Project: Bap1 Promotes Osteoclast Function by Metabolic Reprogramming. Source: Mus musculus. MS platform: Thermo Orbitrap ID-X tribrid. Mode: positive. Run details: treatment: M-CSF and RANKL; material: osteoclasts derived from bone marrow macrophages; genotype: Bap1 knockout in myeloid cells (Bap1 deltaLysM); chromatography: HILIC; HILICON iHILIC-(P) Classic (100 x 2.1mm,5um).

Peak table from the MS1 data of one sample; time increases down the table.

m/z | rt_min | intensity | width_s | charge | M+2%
495.934 | 0.33 | 6.1e3 | 29 | - | -
87.055 | 0.33 | 6.1e3 | 36 | - | -
159.117 | 0.33 | 5.6e3 | 36 | - | -
212.101 | 0.33 | 3.6e3 | 8 | - | -
74.096 | 0.36 | 8.1e4 | 19 | - | -
118.086 | 0.36 | 1.8e4 | 48 | - | -
108.056 | 0.36 | 8.2e3 | 38 | - | -
127.050 | 0.36 | 6.7e3 | 33 | - | -
92.039 | 0.36 | 6.4e3 | 11 | - | -
212.164 | 0.36 | 6.1e3 | 27 | - | -
246.243 | 0.36 | 4.1e3 | 27 | - | -
81.045 | 0.39 | 5.2e4 | 50 | 1 | -
95.060 | 0.39 | 3.3e4 | 40 | - | -
111.067 | 0.39 | 2.0e4 | 36 | - | -
108.068 | 0.39 | 1.2e4 | 43 | - | -
85.040 | 0.39 | 6.3e3 | 29 | - | -
224.128 | 0.39 | 5.8e3 | 31 | - | -
234.149 | 0.39 | 4.0e3 | 13 | - | -
138.103 | 0.39 | 3.8e3 | 27 | - | -
87.067 | 0.39 | 3.2e3 | 21 | - | -
129.102 | 0.42 | 1.6e4 | 40 | - | -
203.086 | 0.42 | 1.1e4 | 38 | - | -
199.180 | 0.42 | 8.7e3 | 36 | - | -
106.048 | 0.42 | 5.5e3 | 21 | - | -
88.051 | 0.42 | 3.5e3 | 15 | - | -
104.071 | 0.46 | 9.4e4 | 19 | - | -
92.033 | 0.46 | 5.9e3 | 31 | - | -
186.124 | 0.46 | 5.9e3 | 38 | - | -
137.065 | 0.46 | 5.5e3 | 27 | - | -
93.034 | 0.46 | 4.7e3 | 27 | - | -
144.102 | 0.46 | 3.7e3 | 11 | - | -
102.128 | 0.49 | 5.8e4 | 11 | - | -
116.107 | 0.49 | 1.4e4 | 40 | - | -
188.070 | 0.49 | 9.1e3 | 34 | - | -
90.021 | 0.49 | 6.7e3 | 32 | - | -
115.070 | 0.49 | 6.6e3 | 32 | - | -
573.912 | 0.49 | 6.1e3 | 31 | - | -
181.097 | 0.49 | 5.1e3 | 13 | - | -
422.275 | 0.49 | 4.7e3 | 31 | - | -
172.133 | 0.49 | 4.4e3 | 11 | - | -
358.223 | 0.49 | 4.2e3 | 17 | - | -
380.337 | 0.49 | 3.9e3 | 21 | - | -
512.948 | 0.49 | 3.6e3 | 25 | - | -
105.045 | 0.52 | 6.9e4 | 46 | - | -
166.097 | 0.52 | 4.6e4 | 38 | - | -
133.063 | 0.52 | 3.4e4 | 48 | - | -
173.479 | 0.52 | 2.2e4 | 29 | - | -
86.060 | 0.52 | 1.6e4 | 40 | - | -
178.123 | 0.52 | 1.1e4 | 40 | - | -
98.060 | 0.52 | 9.5e3 | 36 | - | -
146.081 | 0.52 | 8.9e3 | 36 | - | -
250.144 | 0.52 | 5.6e3 | 19 | - | -
330.139 | 0.52 | 5.1e3 | 10 | - | -
189.113 | 0.52 | 5.1e3 | 29 | - | -
214.253 | 0.52 | 5.0e3 | 29 | - | -
242.139 | 0.52 | 4.6e3 | 31 | - | -
390.249 | 0.52 | 4.0e3 | 13 | - | -
383.205 | 0.52 | 3.5e3 | 11 | - | -
101.071 | 0.55 | 4.4e4 | 38 | - | -
132.056 | 0.55 | 4.0e4 | 43 | - | -
198.149 | 0.55 | 2.7e4 | 40 | - | -
128.071 | 0.55 | 8.8e3 | 40 | - | -
114.055 | 0.55 | 7.2e3 | 34 | - | -
344.228 | 0.55 | 7.0e3 | 36 | - | -
151.112 | 0.55 | 5.9e3 | 36 | - | -
89.035 | 0.55 | 5.4e3 | 36 | - | -
153.066 | 0.55 | 5.2e3 | 36 | - | -
136.062 | 0.58 | 7.5e4 | 36 | - | -
234.077 | 0.58 | 2.9e4 | 36 | - | -
151.096 | 0.58 | 1.2e4 | 38 | - | -
272.150 | 0.58 | 1.1e4 | 36 | - | -
144.984 | 0.58 | 1.1e4 | 23 | - | -
290.160 | 0.58 | 9.1e3 | 29 | - | -
341.196 | 0.58 | 7.0e3 | 25 | - | -
117.032 | 0.58 | 5.9e3 | 27 | - | -
268.154 | 0.58 | 5.5e3 | 21 | - | -
80.049 | 0.58 | 5.4e3 | 25 | - | -
398.239 | 0.58 | 5.1e3 | 23 | - | -
192.102 | 0.58 | 4.9e3 | 8 | - | -
130.061 | 0.58 | 4.7e3 | 12 | - | -
300.129 | 0.58 | 4.6e3 | 19 | - | -
100.112 | 0.58 | 3.8e3 | 13 | - | -
176.082 | 0.58 | 3.1e3 | 15 | - | -
122.081 | 0.61 | 1.6e4 | 38 | - | -
172.116 | 0.61 | 1.5e4 | 40 | - | -
129.077 | 0.61 | 1.2e4 | 36 | - | -
168.066 | 0.61 | 8.9e3 | 36 | - | -
228.159 | 0.61 | 6.2e3 | 34 | - | -
204.138 | 0.61 | 5.5e3 | 29 | - | -
102.128 | 0.65 | 6.3e4 | 12 | 1 | -
165.102 | 0.65 | 7.2e3 | 38 | - | -
99.092 | 0.65 | 5.1e3 | 8 | - | -
276.180 | 0.65 | 4.9e3 | 12 | - | -
163.112 | 0.65 | 4.8e3 | 36 | - | -
255.120 | 0.65 | 4.2e3 | 15 | - | -
280.191 | 0.65 | 4.0e3 | 23 | - | -
127.061 | 0.65 | 3.6e3 | 10 | - | -
143.082 | 0.68 | 1.3e4 | 38 | - | -
177.096 | 0.68 | 7.3e3 | 36 | - | -
69.045 | 0.68 | 6.5e3 | 36 | - | -
195.088 | 0.68 | 5.0e3 | 36 | - | -
387.199 | 0.68 | 4.8e3 | 23 | - | -
99.057 | 0.68 | 4.2e3 | 11 | - | -
146.980 | 0.71 | 1.4e5 | 11 | 1 | -
165.113 | 0.71 | 3.9e4 | 38 | 1 | -
125.090 | 0.71 | 1.4e4 | 38 | - | -
126.074 | 0.71 | 7.7e3 | 36 | - | -
200.128 | 0.71 | 6.9e3 | 38 | - | -
296.186 | 0.71 | 6.9e3 | 32 | - | -
119.060 | 0.71 | 5.9e3 | 19 | - | -
234.206 | 0.71 | 5.4e3 | 25 | - | -
184.133 | 0.71 | 5.1e3 | 36 | - | -
209.128 | 0.71 | 4.0e3 | 23 | - | -
247.167 | 0.74 | 7.0e4 | 40 | - | -
106.053 | 0.74 | 3.0e4 | 38 | - | -
214.144 | 0.74 | 2.4e4 | 40 | - | -
190.107 | 0.74 | 1.8e4 | 38 | - | -
606.391 | 0.74 | 1.2e4 | 36 | - | -
208.127 | 0.74 | 1.2e4 | 36 | - | -
147.113 | 0.74 | 9.6e3 | 41 | - | -
197.117 | 0.74 | 9.3e3 | 36 | - | -
116.037 | 0.74 | 8.6e3 | 34 | - | -
192.088 | 0.74 | 8.1e3 | 38 | - | -
313.163 | 0.74 | 5.8e3 | 15 | - | -
252.159 | 0.74 | 5.5e3 | 13 | - | -
438.270 | 0.74 | 5.2e3 | 29 | - | -
134.081 | 0.74 | 4.9e3 | 19 | - | -
123.080 | 0.77 | 1.2e5 | 20 | - | -
97.065 | 0.77 | 3.3e4 | 41 | - | -
115.075 | 0.77 | 1.9e4 | 25 | - | -
111.080 | 0.77 | 1.6e4 | 17 | - | -
318.191 | 0.77 | 1.4e4 | 17 | - | -
169.086 | 0.77 | 1.3e4 | 8 | - | -
225.135 | 0.77 | 1.3e4 | 38 | - | -
195.138 | 0.77 | 1.3e4 | 8 | - | -
324.202 | 0.77 | 1.3e4 | 17 | - | -
153.091 | 0.77 | 1.2e4 | 41 | - | -
383.218 | 0.80 | 1.6e4 | 16 | - | -
813.575 | 0.83 | 1.4e5 | 9 | - | -
796.568 | 0.83 | 1.3e5 | 7 | - | -
864.574 | 0.83 | 1.2e5 | 12 | 1 | -
811.560 | 0.83 | 1.2e5 | 7 | - | -
858.528 | 0.83 | 9.2e4 | 9 | 1 | -
775.549 | 0.83 | 8.7e4 | 9 | 1 | 35
387.289 | 0.83 | 7.1e4 | 9 | - | -
545.335 | 0.83 | 6.9e4 | 5 | - | -
821.533 | 0.83 | 6.6e4 | 7 | 1 | -
589.362 | 0.83 | 6.1e4 | 8 | - | -
837.575 | 0.83 | 6.0e4 | 7 | - | -
819.565 | 0.83 | 5.8e4 | 7 | - | -
785.544 | 0.83 | 5.4e4 | 10 | - | -
778.559 | 0.83 | 5.0e4 | 9 | 1 | -
809.580 | 0.83 | 4.5e4 | 7 | - | -
794.553 | 0.83 | 4.4e4 | 9 | - | -
571.351 | 0.83 | 4.4e4 | 7 | - | -
617.393 | 0.83 | 4.4e4 | 7 | - | -
835.560 | 0.83 | 3.9e4 | 10 | - | -
809.544 | 0.83 | 3.5e4 | 7 | - | -
757.539 | 0.83 | 3.2e4 | 7 | - | -
850.560 | 0.83 | 2.9e4 | 7 | - | -
701.232 | 0.83 | 2.8e4 | 9 | - | -
822.584 | 0.83 | 2.8e4 | 7 | - | -
643.409 | 0.83 | 2.6e4 | 7 | - | -
599.382 | 0.83 | 2.6e4 | 7 | - | -
808.568 | 0.83 | 2.4e4 | 8 | - | -
797.533 | 0.83 | 2.1e4 | 7 | - | -
462.174 | 0.86 | 9.2e4 | 7 | - | -
386.273 | 0.86 | 8.5e4 | 8 | 1 | -
542.196 | 0.86 | 7.5e4 | 7 | - | -
316.231 | 0.86 | 6.8e4 | 7 | - | -
342.246 | 0.86 | 5.4e4 | 7 | - | -
577.519 | 0.86 | 5.4e4 | 7 | 1 | -
547.315 | 0.86 | 4.6e4 | 8 | - | -
530.288 | 0.86 | 4.4e4 | 8 | - | -
428.356 | 0.86 | 4.3e4 | 7 | - | -
512.278 | 0.86 | 3.9e4 | 7 | - | -
370.277 | 0.86 | 3.1e4 | 7 | - | -
599.504 | 0.86 | 2.9e4 | 7 | - | -
802.560 | 0.86 | 2.8e4 | 7 | - | -
400.325 | 0.86 | 2.6e4 | 7 | - | -
827.564 | 0.86 | 2.6e4 | 7 | - | -
93.174 | 0.86 | 2.3e4 | 8 | - | -
93.285 | 0.86 | 1.5e4 | 7 | - | -
415.212 | 0.86 | 1.2e4 | 47 | - | -
784.513 | 0.89 | 1.4e5 | 10 | 1 | -
493.293 | 0.89 | 1.3e5 | 7 | - | -
834.528 | 0.89 | 1.1e5 | 10 | 1 | -
880.590 | 0.89 | 1.1e5 | 8 | 1 | -
928.591 | 0.89 | 1.1e5 | 8 | 1 | -
760.513 | 0.89 | 1.1e5 | 8 | 1 | -
786.528 | 0.89 | 1.0e5 | 10 | 1 | -
246.152 | 0.89 | 9.0e4 | 7 | - | -
900.559 | 0.89 | 8.4e4 | 8 | 1 | -
930.606 | 0.89 | 8.2e4 | 8 | 1 | -
528.330 | 0.89 | 8.2e4 | 7 | - | -
627.535 | 0.89 | 7.4e4 | 10 | 1 | -
539.277 | 0.89 | 7.1e4 | 7 | - | -
808.513 | 0.89 | 6.8e4 | 10 | 1 | -
485.287 | 0.89 | 6.6e4 | 7 | - | -
824.544 | 0.89 | 6.4e4 | 10 | 1 | -
